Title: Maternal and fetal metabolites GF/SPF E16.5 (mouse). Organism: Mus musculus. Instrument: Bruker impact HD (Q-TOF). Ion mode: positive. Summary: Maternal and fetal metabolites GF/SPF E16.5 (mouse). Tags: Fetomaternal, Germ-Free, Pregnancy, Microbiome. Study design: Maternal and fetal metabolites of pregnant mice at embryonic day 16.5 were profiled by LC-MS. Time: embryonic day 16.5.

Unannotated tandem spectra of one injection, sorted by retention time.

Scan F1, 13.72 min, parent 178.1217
80.9506 (8), 119.0484 (7), 133.9764 (9), 135.9281 (7), 137.9183 (5), 138.9083 (5), 149.0194 (10), 159.9720 (10), 161.1244 (7), 178.1247 (100)

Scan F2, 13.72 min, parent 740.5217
120.9672 (13), 124.9394 (4), 135.1086 (5), 164.0056 (29), 176.9919 (4), 235.0240 (4), 339.2918 (4), 415.2203 (6), 416.2202 (4), 461.7053 (5), 472.8267 (5), 577.5259 (11), 578.3971 (5), 599.2890 (5), 599.5081 (17), 600.5167 (7), 603.5289 (9), 603.5614 (10), 604.5405 (5), 697.4696 (14), 698.4780 (8), 727.8973 (4), 735.2365 (4), 736.5045 (4), 737.5076 (10), 737.6481 (4), 738.4750 (7), 740.5245 (100)

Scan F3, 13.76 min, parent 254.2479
123.0839 (12), 124.1205 (7), 125.1305 (8), 172.1014 (8), 194.9820 (9), 195.2081 (8), 197.0767 (4), 211.1265 (9), 212.2340 (42), 213.2384 (13), 214.1129 (10), 254.2461 (100)

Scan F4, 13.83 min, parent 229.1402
95.9477 (4), 118.9664 (4), 129.9681 (9), 144.9862 (3), 163.9623 (4), 181.9737 (5), 183.1143 (5), 183.9623 (4), 186.9831 (11), 187.9792 (4), 188.9768 (5), 204.9905 (4), 211.1271 (19), 212.1290 (4), 229.1395 (100)

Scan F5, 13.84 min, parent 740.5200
120.9698 (13), 149.0939 (4), 163.1489 (4), 164.0096 (16), 292.9525 (5), 293.2036 (5), 313.1299 (5), 351.2449 (4), 379.0106 (4), 385.0656 (4), 438.3572 (4), 484.2878 (4), 540.3436 (7), 550.6815 (5), 554.6116 (4), 560.8150 (6), 577.5148 (23), 577.6290 (5), 578.5200 (7), 599.5094 (22), 603.5297 (9), 604.5250 (4), 697.4808 (7), 717.0021 (5), 737.4607 (5), 737.4975 (10), 738.4430 (8), 740.5248 (100)

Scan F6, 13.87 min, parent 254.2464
80.9465 (8), 97.0988 (10), 112.1211 (10), 129.0704 (7), 138.9053 (15), 154.9594 (8), 172.0926 (20), 173.1011 (11), 186.1096 (7), 212.2277 (5), 254.2503 (100)

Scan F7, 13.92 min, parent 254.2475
80.9463 (6), 82.9463 (8), 83.0882 (10), 96.9245 (4), 97.1045 (17), 111.9426 (12), 172.0984 (13), 181.0029 (8), 184.8854 (6), 213.0571 (6), 213.2430 (6), 224.1060 (9), 225.1630 (5), 229.9537 (13), 230.9229 (9), 254.2461 (100)

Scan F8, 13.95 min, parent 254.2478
87.0431 (13), 88.0460 (8), 97.0960 (8), 125.1080 (5), 133.9733 (7), 138.8315 (8), 171.1149 (7), 172.1015 (9), 181.0022 (7), 195.0934 (5), 212.0441 (7), 212.0824 (5), 212.2375 (11), 246.2905 (11), 254.2455 (100)

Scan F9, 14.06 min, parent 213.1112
80.8964 (14), 96.9223 (8), 97.1012 (16), 114.1257 (13), 129.0464 (8), 130.0866 (96), 130.8713 (18), 131.0885 (12), 132.0918 (10), 147.1026 (15), 153.1660 (24), 172.1946 (12), 195.1174 (10), 196.0889 (8), 197.0816 (7), 197.1394 (22), 213.1120 (100)

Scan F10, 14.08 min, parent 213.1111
84.0836 (7), 112.0550 (5), 129.9314 (5), 130.0857 (100), 131.0913 (5), 132.0927 (5), 133.9275 (5), 147.9428 (5), 153.1293 (4), 153.1658 (7), 170.1923 (15), 172.0854 (6), 172.9830 (8), 173.0930 (6), 186.1025 (6), 213.1116 (56)

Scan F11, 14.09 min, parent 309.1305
80.9470 (29), 82.9454 (11), 90.9754 (11), 103.9464 (13), 135.0000 (8), 140.9063 (19), 142.1614 (11), 192.0726 (9), 211.1226 (9), 221.1546 (12), 235.1269 (8), 240.0986 (7), 243.0291 (11), 249.0717 (9), 251.1526 (11), 253.0505 (17), 267.0667 (13), 267.2754 (8), 268.3001 (22), 292.1036 (7), 292.9117 (7), 307.1794 (11), 307.2160 (13), 307.2784 (6), 309.1264 (100)

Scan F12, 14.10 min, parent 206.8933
80.9476 (100), 102.0448 (5), 122.0524 (8), 125.0701 (9), 149.0669 (11), 151.1212 (12), 166.0948 (8), 178.9944 (7), 182.9972 (7)

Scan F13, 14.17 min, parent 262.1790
80.9507 (2), 82.9444 (2), 131.0839 (1), 137.8252 (3), 142.8966 (2), 149.0554 (1), 151.0720 (2), 155.0047 (3), 158.0898 (3), 161.0961 (2), 164.9260 (2), 167.0876 (3), 171.1182 (5), 175.1061 (3), 177.0105 (2), 203.0785 (2), 203.1178 (1), 204.0574 (2), 204.1056 (4), 206.1172 (4), 206.8946 (3), 218.9876 (4), 220.0880 (2), 220.1483 (3), 222.9758 (3), 244.8883 (3), 245.1556 (3), 262.1783 (100)

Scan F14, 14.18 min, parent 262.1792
80.9500 (4), 96.9203 (2), 115.9660 (2), 123.1156 (4), 151.1240 (3), 161.0795 (4), 176.0981 (3), 180.9865 (2), 189.0644 (2), 189.0893 (3), 192.8778 (2), 203.1573 (2), 205.0460 (3), 212.0094 (3), 220.1744 (2), 220.8559 (5), 230.8724 (2), 233.1878 (2), 235.8931 (3), 237.8297 (2), 241.8067 (4), 241.9569 (1), 245.1630 (3), 262.1797 (100)

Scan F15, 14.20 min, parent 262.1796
80.9480 (8), 123.0446 (4), 125.0869 (4), 129.0624 (3), 161.0796 (2), 164.1038 (4), 164.9337 (2), 165.0889 (2), 189.0853 (3), 194.8644 (2), 202.8538 (2), 204.1050 (3), 205.0428 (3), 206.1173 (3), 219.1267 (3), 222.9694 (2), 227.0240 (2), 232.9067 (2), 238.8765 (3), 259.0864 (3), 259.8061 (1), 262.1801 (100)

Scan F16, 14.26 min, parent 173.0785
130.0591 (8), 149.9372 (8), 173.0788 (100)

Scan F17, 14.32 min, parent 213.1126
83.0818 (4), 97.0956 (7), 127.0293 (4), 130.0844 (100), 131.0894 (9), 133.0880 (4), 136.0594 (4), 153.1600 (6), 154.0504 (6), 170.1104 (2), 170.1925 (13), 197.1579 (6), 213.1116 (55)

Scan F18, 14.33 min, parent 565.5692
80.9479 (3), 108.9184 (1), 195.0936 (2), 198.8609 (1), 226.9525 (1), 281.2919 (9), 282.2785 (51), 283.2804 (10), 299.2129 (2), 299.3002 (10), 300.3128 (6), 309.3246 (9), 310.2287 (1), 310.3123 (42), 311.3179 (7), 327.3379 (13), 328.3377 (4), 359.1025 (2), 446.9171 (1), 453.2843 (1), 467.0383 (1), 524.0764 (1), 525.0096 (3), 562.3207 (2), 562.3618 (4), 563.3663 (2), 563.4285 (2), 565.5659 (100)

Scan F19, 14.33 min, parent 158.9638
90.9752 (100), 158.9610 (18)

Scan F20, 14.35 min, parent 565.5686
80.9465 (2), 147.0051 (2), 169.9941 (2), 191.0269 (3), 209.1997 (2), 220.8652 (3), 269.1306 (2), 281.2956 (6), 282.2793 (55), 283.2822 (13), 299.3022 (13), 300.3110 (2), 309.3275 (4), 310.3118 (51), 311.3115 (18), 322.1649 (3), 327.3394 (9), 328.3294 (3), 339.1861 (2), 356.9664 (2), 368.9372 (2), 394.7874 (2), 403.9019 (3), 497.1926 (3), 516.3227 (3), 562.3245 (6), 563.4340 (3), 565.5692 (100)

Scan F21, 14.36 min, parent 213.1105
83.0825 (7), 97.1025 (7), 113.0733 (10), 130.0843 (66), 131.0889 (29), 136.0618 (9), 147.0397 (5), 154.0883 (8), 170.1878 (22), 171.1912 (5), 195.1291 (5), 213.1093 (100)

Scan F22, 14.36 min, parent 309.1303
80.9501 (13), 114.1292 (12), 119.9100 (16), 138.9062 (22), 140.9047 (22), 168.0267 (13), 193.0432 (5), 218.8903 (8), 229.1132 (13), 242.1158 (12), 242.9244 (9), 249.2516 (11), 249.9328 (11), 267.8130 (8), 268.2981 (11), 268.7723 (12), 270.2957 (16), 291.2408 (8), 307.1418 (22), 307.3096 (11), 309.1294 (100)

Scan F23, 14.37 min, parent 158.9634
85.0741 (10), 90.9764 (100), 158.9621 (19)

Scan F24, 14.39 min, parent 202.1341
82.9419 (15), 95.0588 (5), 120.0573 (100), 132.9709 (6), 133.9805 (8), 143.9711 (8), 161.1011 (10), 197.9926 (15), 202.1310 (12)

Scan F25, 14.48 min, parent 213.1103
96.9221 (6), 113.0849 (7), 130.0851 (93), 131.0844 (6), 137.1359 (5), 149.9393 (5), 162.9911 (4), 170.1975 (8), 192.9839 (7), 195.1335 (7), 210.2632 (4), 213.1129 (100)

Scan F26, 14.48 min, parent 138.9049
80.9463 (100)

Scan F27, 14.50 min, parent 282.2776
80.9475 (14), 82.9430 (3), 83.0842 (2), 90.9765 (4), 97.1048 (2), 111.1158 (2), 125.1309 (2), 135.0541 (1), 137.1352 (1), 151.1464 (2), 156.0203 (1), 170.0271 (1), 184.8882 (1), 186.1034 (1), 214.8378 (1), 216.9221 (8), 223.0966 (1), 226.0408 (2), 238.7441 (1), 240.2448 (2), 240.2717 (3), 240.9711 (2), 259.8932 (4), 261.8902 (9), 265.1480 (1), 279.9062 (6), 280.2630 (2), 282.2788 (100)

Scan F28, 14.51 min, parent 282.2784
80.9481 (22), 81.0678 (7), 83.0829 (10), 90.9760 (7), 137.0931 (7), 184.9766 (6), 211.1128 (9), 212.9402 (8), 223.1578 (12), 223.2391 (13), 226.8958 (9), 240.2769 (15), 241.2702 (11), 242.2752 (6), 244.8371 (7), 282.2807 (100)

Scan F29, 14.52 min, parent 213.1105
85.0760 (4), 111.0765 (5), 130.0860 (100), 131.0876 (18), 153.1698 (13), 166.1266 (10), 170.0698 (7), 170.1918 (27), 195.1169 (7), 213.1102 (97)

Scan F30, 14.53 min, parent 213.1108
127.0295 (6), 130.0865 (100), 131.0678 (9), 131.0888 (4), 153.1615 (13), 155.1145 (7), 170.1917 (14), 171.1920 (7), 196.1398 (8), 213.1107 (47)

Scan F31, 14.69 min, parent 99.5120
78.0008 (17), 79.0026 (10), 87.0036 (46), 87.0428 (8), 88.0048 (47), 91.0671 (9), 96.0099 (79), 97.0085 (100), 98.0052 (6)

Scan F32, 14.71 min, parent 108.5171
77.0016 (12), 77.9997 (10), 84.0101 (12), 85.9439 (7), 86.0057 (23), 87.0038 (37), 95.0125 (20), 96.0094 (36), 97.0115 (15), 98.0118 (100), 98.9447 (12), 100.0150 (23), 106.0142 (15)

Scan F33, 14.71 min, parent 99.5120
77.9995 (4), 79.0008 (3), 81.9353 (2), 83.9971 (4), 86.9726 (3), 87.0046 (55), 88.0050 (62), 89.0033 (6), 90.9479 (6), 96.0095 (68), 97.0094 (100), 98.0072 (9)

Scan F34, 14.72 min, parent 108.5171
77.0025 (16), 78.0000 (19), 86.0066 (16), 87.0045 (94), 89.9512 (7), 90.9449 (8), 95.0116 (7), 96.0097 (100), 96.9941 (6), 97.0125 (16), 97.9526 (6), 98.0130 (49), 98.9500 (6), 99.0120 (7), 99.9445 (16), 100.0132 (10), 106.0123 (8)

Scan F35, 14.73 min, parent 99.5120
77.9978 (18), 78.9980 (9), 87.0041 (75), 87.0548 (3), 88.0041 (50), 89.0035 (8), 90.9464 (7), 93.0002 (3), 96.0089 (73), 97.0089 (100), 97.0988 (2), 98.0065 (12)

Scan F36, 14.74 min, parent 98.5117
77.9993 (6), 82.9934 (2), 86.0065 (9), 86.0386 (3), 87.0035 (100), 88.0048 (6), 89.9514 (2), 96.0089 (87), 97.0086 (47)

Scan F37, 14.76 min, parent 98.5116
77.9995 (9), 79.0020 (3), 86.0089 (4), 86.0256 (3), 87.0035 (100), 88.0056 (13), 88.0650 (3), 90.0107 (3), 90.9476 (2), 95.0117 (8), 96.0091 (80), 97.0085 (28)

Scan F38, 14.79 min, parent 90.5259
77.9981 (11), 79.0183 (4), 87.0038 (100), 88.0045 (11), 88.0226 (10)

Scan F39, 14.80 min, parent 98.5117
77.9981 (6), 78.9977 (2), 86.0065 (10), 87.0040 (100), 87.1104 (2), 88.0039 (5), 88.0240 (2), 90.9476 (4), 94.8721 (2), 95.0117 (6), 96.0092 (80), 96.9898 (2), 97.0077 (8)

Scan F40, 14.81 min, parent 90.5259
77.9984 (12), 78.9990 (4), 87.0039 (100), 88.0047 (12), 88.0228 (12)

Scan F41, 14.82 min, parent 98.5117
77.9988 (8), 86.0067 (4), 87.0039 (100), 87.0818 (3), 88.0046 (2), 90.0073 (3), 90.9456 (7), 95.0116 (10), 96.0094 (85), 96.0637 (2), 97.0091 (10)

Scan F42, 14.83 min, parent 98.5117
77.0001 (3), 77.9982 (13), 86.0081 (3), 87.0041 (97), 88.0044 (7), 95.0107 (7), 96.0096 (100), 97.0105 (4)

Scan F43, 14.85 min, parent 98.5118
77.9984 (9), 86.0058 (8), 87.0040 (100), 90.9477 (4), 95.0083 (4), 96.0085 (100), 97.0076 (4)

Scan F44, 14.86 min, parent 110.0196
77.9990 (12), 86.0065 (12), 87.0040 (100), 88.0042 (3), 90.9461 (4), 95.0113 (11), 96.0092 (75), 98.0141 (7), 99.0130 (29), 99.9482 (9), 105.0144 (10), 106.0189 (2), 110.0226 (3)

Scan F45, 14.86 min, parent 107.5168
74.9438 (41), 86.0049 (64), 87.0044 (100), 93.0234 (61), 95.0106 (92), 96.0084 (44)

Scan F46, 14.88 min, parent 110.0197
77.9987 (8), 86.0056 (7), 87.0039 (100), 90.9467 (4), 95.0126 (8), 96.0092 (71), 98.0148 (7), 99.0130 (31), 99.9472 (6), 105.0138 (6), 108.0193 (4)

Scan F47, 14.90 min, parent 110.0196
77.9990 (10), 82.9976 (2), 86.0066 (11), 87.0039 (100), 90.9500 (2), 95.0114 (5), 96.0090 (61), 97.0086 (3), 98.0140 (5), 99.0128 (18), 99.9470 (4), 105.0154 (5), 108.0183 (3)

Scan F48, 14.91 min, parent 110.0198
77.9984 (14), 82.9988 (3), 86.0059 (12), 87.0039 (100), 90.0092 (3), 90.9475 (3), 95.0103 (6), 96.0091 (78), 97.0089 (3), 98.0133 (7), 99.0125 (36), 99.9480 (7), 105.0136 (8), 108.0181 (3)

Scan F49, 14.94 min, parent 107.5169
79.0200 (60), 84.0174 (34), 87.0055 (100), 95.0121 (32), 98.0176 (29), 99.9771 (26), 104.0289 (35), 105.0155 (68)

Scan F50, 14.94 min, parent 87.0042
75.9417 (1), 77.0016 (1), 77.9981 (12), 78.9975 (1), 81.9389 (1), 81.9551 (1), 84.9608 (8), 87.0040 (100)

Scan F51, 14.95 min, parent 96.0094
76.9972 (4), 77.9968 (6), 82.9375 (4), 82.9959 (10), 83.0658 (4), 84.0148 (4), 85.0090 (8), 86.0078 (27), 87.0043 (100), 87.0281 (3), 87.0614 (3), 90.9463 (14), 92.0427 (3), 94.0577 (4), 96.0093 (65)
